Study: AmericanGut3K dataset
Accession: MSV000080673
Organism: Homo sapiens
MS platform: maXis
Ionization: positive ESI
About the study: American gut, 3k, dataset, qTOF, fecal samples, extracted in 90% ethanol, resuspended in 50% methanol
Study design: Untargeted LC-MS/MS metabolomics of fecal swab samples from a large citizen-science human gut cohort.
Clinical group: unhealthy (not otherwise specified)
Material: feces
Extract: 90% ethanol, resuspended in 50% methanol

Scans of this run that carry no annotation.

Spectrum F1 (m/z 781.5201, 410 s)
779.513 = 100
781.521 = 11

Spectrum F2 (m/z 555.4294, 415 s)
255.232 = 100
256.235 = 17
537.399 = 17
555.432 = 7
538.405 = 6

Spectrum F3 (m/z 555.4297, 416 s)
255.231 = 100
537.399 = 18
256.235 = 18
555.429 = 7
538.402 = 6
133.085 = 3

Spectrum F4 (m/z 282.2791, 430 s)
282.276 = 100
247.247 = 19
165.166 = 12
142.117 = 10
151.078 = 10
151.147 = 10
155.109 = 10
135.117 = 10
193.010 = 10
83.085 = 9

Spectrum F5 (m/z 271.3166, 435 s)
102.093 = 100
172.120 = 93
229.207 = 93
229.227 = 87
85.100 = 67
163.151 = 63
230.241 = 60

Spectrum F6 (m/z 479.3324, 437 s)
479.331 = 100
89.058 = 41
283.258 = 16
221.143 = 13
159.120 = 11
225.240 = 9
290.223 = 9
476.293 = 9
195.124 = 8
231.203 = 8

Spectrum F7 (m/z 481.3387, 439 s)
283.262 = 100
89.058 = 29
284.266 = 23
133.085 = 21
177.110 = 11
87.044 = 4
90.061 = 3
239.244 = 3

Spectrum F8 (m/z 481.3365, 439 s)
283.263 = 100
133.085 = 25
89.058 = 20
177.111 = 19
284.266 = 18
221.141 = 10
199.124 = 6
479.337 = 6
155.103 = 5
239.233 = 4

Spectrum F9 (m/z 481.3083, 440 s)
481.307 = 100
283.263 = 68
133.084 = 16
89.058 = 15
284.266 = 12
177.110 = 7
239.236 = 3
285.268 = 2

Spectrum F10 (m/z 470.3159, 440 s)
283.262 = 100
284.267 = 24
470.319 = 13
89.060 = 12
133.084 = 12
285.269 = 8
109.099 = 7
239.235 = 4
210.116 = 4
95.085 = 4

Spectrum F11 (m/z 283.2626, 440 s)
283.265 = 100
133.087 = 11
109.066 = 10
241.875 = 9
268.307 = 9
163.134 = 8
236.885 = 8
242.272 = 8
125.060 = 7
228.233 = 7

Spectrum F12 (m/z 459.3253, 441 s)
283.263 = 100
133.085 = 28
284.265 = 19
89.057 = 17
87.043 = 11
239.235 = 7
109.099 = 7
457.344 = 5
177.114 = 4
221.137 = 4

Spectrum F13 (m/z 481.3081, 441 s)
481.307 = 100
283.262 = 41
89.059 = 9
284.266 = 9
133.085 = 7
177.109 = 4
239.235 = 2
171.137 = 2
199.124 = 2
87.042 = 2

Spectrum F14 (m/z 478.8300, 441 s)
283.263 = 100
284.265 = 23
133.087 = 15
177.110 = 13
239.236 = 10
89.058 = 9
199.173 = 7
254.155 = 7
98.985 = 6
97.104 = 6

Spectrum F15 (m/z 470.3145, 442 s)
283.263 = 100
284.267 = 18
239.236 = 13
470.320 = 7
133.087 = 7
283.224 = 6
89.057 = 6
166.087 = 5
210.118 = 4
285.266 = 4

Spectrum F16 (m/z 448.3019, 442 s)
283.263 = 100
284.266 = 18
255.232 = 12
171.136 = 9
89.058 = 7
98.980 = 6
144.082 = 5
183.175 = 5
81.067 = 4
95.085 = 4

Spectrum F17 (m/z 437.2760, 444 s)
283.263 = 100
98.982 = 61
177.113 = 14
434.773 = 12
95.076 = 11
181.003 = 10
109.098 = 9
177.165 = 9
417.338 = 9
196.084 = 8

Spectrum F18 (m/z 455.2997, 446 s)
455.296 = 100
395.740 = 12
233.044 = 8
266.814 = 8
452.549 = 8
147.116 = 8
83.085 = 7
86.104 = 7
333.283 = 7
193.200 = 7

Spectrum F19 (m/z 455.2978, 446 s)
455.299 = 100
394.739 = 11
102.067 = 11
183.133 = 11
283.258 = 10
452.458 = 9
453.332 = 9
319.290 = 9
81.069 = 8
267.177 = 8

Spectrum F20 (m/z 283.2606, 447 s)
283.263 = 100
204.035 = 5
108.079 = 3
88.070 = 3
123.114 = 3
226.989 = 3
259.896 = 3
99.116 = 2
112.120 = 2
171.155 = 2

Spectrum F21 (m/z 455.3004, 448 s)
455.297 = 100
377.223 = 12
453.332 = 10
283.275 = 10
215.973 = 8
453.542 = 8
399.699 = 7
97.101 = 7
435.362 = 6
324.257 = 6

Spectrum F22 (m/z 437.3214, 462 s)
437.323 = 100
98.983 = 43
435.304 = 6
202.199 = 3
377.807 = 3
357.335 = 3
207.211 = 3
236.158 = 3
246.178 = 3
314.292 = 3

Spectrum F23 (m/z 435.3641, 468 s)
98.983 = 100
116.995 = 14
415.361 = 14
124.083 = 9
223.030 = 7
267.173 = 7
179.081 = 6
433.295 = 6
283.116 = 5
84.085 = 5

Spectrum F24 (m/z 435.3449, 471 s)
98.983 = 100
116.993 = 16
267.174 = 11
191.089 = 8
414.351 = 8
199.004 = 5
123.117 = 5
103.035 = 5
247.239 = 5
385.335 = 5

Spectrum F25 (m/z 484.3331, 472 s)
311.294 = 100
312.298 = 23
85.099 = 20
163.145 = 14
171.139 = 14
89.060 = 13
133.082 = 11
117.087 = 10
227.200 = 10
99.118 = 9

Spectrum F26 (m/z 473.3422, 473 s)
311.294 = 100
133.085 = 35
312.299 = 30
89.061 = 20
227.198 = 10
471.329 = 10
470.352 = 9
117.090 = 7
324.327 = 5
95.085 = 4

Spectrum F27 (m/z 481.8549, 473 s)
311.293 = 100
312.300 = 18
133.085 = 12
89.058 = 11
210.118 = 9
480.295 = 8
123.115 = 7
463.252 = 6
115.115 = 5
254.153 = 5

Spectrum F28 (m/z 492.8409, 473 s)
311.295 = 100
133.085 = 23
312.295 = 20
89.058 = 12
177.110 = 12
221.139 = 5

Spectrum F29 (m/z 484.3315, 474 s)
311.294 = 100
312.300 = 18
188.105 = 9
267.268 = 9
166.094 = 9
268.275 = 8
89.056 = 6
117.092 = 5
87.044 = 5
481.360 = 5

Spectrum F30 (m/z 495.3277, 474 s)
495.323 = 100
311.294 = 91
133.085 = 19
89.059 = 15
312.296 = 14
221.138 = 8
177.110 = 7
313.301 = 5
199.126 = 4
137.130 = 3

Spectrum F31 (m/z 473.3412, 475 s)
311.295 = 100
89.058 = 42
312.298 = 24
133.084 = 21
471.331 = 15
177.110 = 9
115.110 = 6
98.983 = 6
87.040 = 5
117.089 = 5

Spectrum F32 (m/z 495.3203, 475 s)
495.324 = 100
311.294 = 30
133.083 = 12
312.298 = 9
89.058 = 5
177.109 = 4
113.131 = 3
127.130 = 3
493.657 = 3
268.276 = 3

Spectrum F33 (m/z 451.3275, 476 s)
311.294 = 100
89.058 = 46
133.085 = 38
312.294 = 35
95.083 = 12
177.115 = 11
239.171 = 9
81.070 = 8
267.265 = 7
177.095 = 7

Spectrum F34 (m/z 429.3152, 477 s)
311.293 = 100
133.088 = 41
89.058 = 31
221.141 = 28
95.085 = 19
171.135 = 15
227.197 = 14
177.112 = 13
155.101 = 9
427.310 = 9

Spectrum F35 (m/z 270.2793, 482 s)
270.281 = 100
266.168 = 8
84.080 = 7
252.270 = 6
202.001 = 5
89.057 = 5
111.116 = 5
95.090 = 4

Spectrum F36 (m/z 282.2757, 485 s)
282.280 = 100
85.029 = 10
111.083 = 10
266.105 = 9
124.111 = 9
89.057 = 8
99.098 = 8
93.072 = 7
179.140 = 7
200.203 = 7

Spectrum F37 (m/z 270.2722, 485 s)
141.168 = 100
172.167 = 49
252.265 = 37

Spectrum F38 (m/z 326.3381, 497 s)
326.341 = 100
284.298 = 20
310.308 = 18
116.999 = 11
137.130 = 10
184.056 = 9
285.303 = 9
324.325 = 9
88.072 = 9
295.351 = 8

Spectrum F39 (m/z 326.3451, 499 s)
326.341 = 100
254.110 = 7
95.083 = 7
263.889 = 7
88.070 = 6
187.144 = 5
324.322 = 5
213.089 = 4
282.281 = 4

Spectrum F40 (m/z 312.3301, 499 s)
97.097 = 100
163.141 = 45
227.219 = 45
214.227 = 44
295.203 = 44
144.138 = 42
268.098 = 38
310.301 = 35
159.026 = 33
201.168 = 33

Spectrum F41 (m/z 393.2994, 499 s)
393.295 = 100
149.024 = 43
109.101 = 17
167.036 = 9
281.171 = 7
121.033 = 6
175.147 = 5
151.099 = 5
149.998 = 5
391.305 = 5

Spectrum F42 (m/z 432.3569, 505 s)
98.983 = 100
191.107 = 63
432.356 = 40
164.089 = 17
81.067 = 12
196.982 = 11
213.007 = 11
229.002 = 11
178.998 = 9
156.094 = 7

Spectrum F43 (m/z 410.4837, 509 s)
98.984 = 100
177.107 = 52
177.167 = 45
178.101 = 42
273.078 = 42
124.084 = 41
352.369 = 41
380.368 = 41
145.099 = 36
163.153 = 36

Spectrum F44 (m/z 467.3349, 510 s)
467.331 = 100
292.029 = 14
464.374 = 12
227.186 = 11
229.027 = 11
177.118 = 9
353.160 = 9
290.142 = 9
111.038 = 9
236.175 = 9

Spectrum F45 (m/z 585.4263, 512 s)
585.432 = 100
227.203 = 40
311.293 = 15
554.422 = 14
582.406 = 14
583.414 = 9
160.110 = 8
137.141 = 8
490.298 = 7
117.090 = 7

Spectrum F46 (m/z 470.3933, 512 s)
470.386 = 100
468.339 = 57
467.320 = 38
180.034 = 20
468.130 = 18
299.257 = 17
145.097 = 15
467.132 = 14
311.294 = 13
467.537 = 13

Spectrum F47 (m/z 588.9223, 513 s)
227.199 = 100
587.415 = 65
228.203 = 28
123.115 = 24
115.109 = 21
311.293 = 21
117.091 = 18
133.087 = 16
173.152 = 16
185.138 = 16

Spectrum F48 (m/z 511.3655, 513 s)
511.360 = 100
508.545 = 29
117.088 = 20
175.130 = 10
509.543 = 9
509.580 = 6
118.095 = 6
373.924 = 5
146.110 = 5
283.270 = 5

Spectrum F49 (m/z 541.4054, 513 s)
541.407 = 100
282.278 = 25
283.264 = 14
87.042 = 12
203.122 = 12
311.292 = 11
539.419 = 8
257.273 = 7
500.468 = 7
172.090 = 7

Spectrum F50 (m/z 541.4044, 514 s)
541.405 = 100
282.275 = 13
283.287 = 11
233.170 = 7
225.045 = 7
256.270 = 7
284.291 = 7
267.280 = 6
321.914 = 6
401.335 = 6

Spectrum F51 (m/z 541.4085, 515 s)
541.409 = 100
87.042 = 39
538.534 = 16
283.276 = 10
145.091 = 9
225.253 = 8
311.291 = 8
505.471 = 8
523.321 = 8
282.292 = 8

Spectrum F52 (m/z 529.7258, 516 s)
117.090 = 100
175.131 = 54
99.078 = 15
115.073 = 12
233.168 = 12
87.040 = 12
527.386 = 12
227.199 = 11
108.084 = 10
527.270 = 10

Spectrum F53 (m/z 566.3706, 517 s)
227.201 = 100
310.309 = 49
283.260 = 43
282.289 = 42
87.042 = 30
311.301 = 30
563.906 = 23
564.379 = 20
353.690 = 19
299.315 = 19

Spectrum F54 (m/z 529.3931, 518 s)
117.090 = 100
175.133 = 94
233.174 = 31
339.327 = 29
87.044 = 28
146.112 = 26
99.079 = 24
176.136 = 20
108.084 = 15
527.387 = 15

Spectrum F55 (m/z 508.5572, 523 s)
256.266 = 100
283.265 = 96
227.198 = 71
327.197 = 65
117.060 = 54
284.296 = 51
97.064 = 49
175.099 = 44
179.004 = 44
133.076 = 37

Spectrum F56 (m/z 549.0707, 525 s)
175.133 = 100
117.090 = 87
199.169 = 44
227.199 = 29
233.175 = 28
311.293 = 21
101.094 = 15
255.240 = 13
99.081 = 13
291.217 = 11

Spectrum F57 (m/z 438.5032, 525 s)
438.505 = 100
98.982 = 67
116.994 = 8
121.098 = 5
117.083 = 5
83.082 = 4
98.961 = 4
95.085 = 3
155.107 = 3
157.121 = 3

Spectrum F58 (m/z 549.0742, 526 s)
117.090 = 100
175.132 = 52
146.109 = 41
199.166 = 34
227.199 = 28
233.173 = 27
255.231 = 24
115.074 = 24
108.083 = 16
311.292 = 16

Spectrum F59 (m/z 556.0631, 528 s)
553.409 = 100
117.090 = 84
175.131 = 68
81.028 = 25
186.124 = 23
554.421 = 20
115.072 = 17
204.154 = 17
233.174 = 14
291.216 = 13

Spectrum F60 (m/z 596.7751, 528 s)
86.058 = 100
117.089 = 71
233.174 = 49
311.300 = 40
81.028 = 37
117.056 = 34
175.131 = 33
310.313 = 33
189.133 = 31
87.043 = 29
